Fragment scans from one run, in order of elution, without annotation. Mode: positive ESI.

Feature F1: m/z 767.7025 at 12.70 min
```text
213.0078  3.5
260.1645  100.0
261.1694  19.9
263.2041  5.3
367.1978  3.4
508.5458  11.6
509.5495  7.0
522.5966  3.7
644.5454  4.3
765.6678  3.7
```

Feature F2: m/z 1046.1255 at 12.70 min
```text
283.2822  2.4
508.5435  3.9
509.5455  4.1
535.4487  2.4
536.5708  6.7
538.5924  100.0
539.5949  52.9
540.5980  10.0
541.4392  3.0
850.6766  3.0
```

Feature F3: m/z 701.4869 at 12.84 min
```text
90.9755  12.5
184.0745  100.0
280.2629  12.5
339.2944  17.3
522.6157  14.4
600.9703  13.3
617.5075  15.4
643.5251  30.4
644.5412  15.8
699.6579  12.3
```

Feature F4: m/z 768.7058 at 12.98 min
```text
171.1493  6.4
184.0747  13.9
257.1302  4.9
258.1485  4.9
260.1651  100.0
261.1692  19.4
263.1654  9.7
508.5408  5.1
643.5290  4.9
766.8090  4.9
```

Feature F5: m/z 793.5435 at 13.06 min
```text
184.0724  64.7
286.1786  31.1
508.5522  59.6
509.5556  32.1
522.5997  42.0
523.5992  100.0
725.5529  68.9
727.5698  42.6
742.8710  47.1
790.5351  41.0
```

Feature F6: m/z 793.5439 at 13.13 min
```text
184.0730  100.0
186.0769  9.2
522.6046  13.1
542.4803  8.3
666.4820  12.8
667.4936  11.1
725.5576  21.3
726.5618  8.7
734.5699  11.8
735.5162  10.5
```

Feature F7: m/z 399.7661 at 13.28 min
```text
107.0838  17.1
184.0730  100.0
256.0040  38.2
264.2690  28.8
337.2051  14.5
339.2207  15.9
362.2666  17.9
370.2445  23.0
371.2636  21.4
379.2507  17.6
```

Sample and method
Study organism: Pseudomonas aeruginosa group
MS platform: maXis
Setting: pH 5.5
Health: cystic fibrosis
Material: sputum culture in artificial CF medium
Project: WinCF pH Experiments
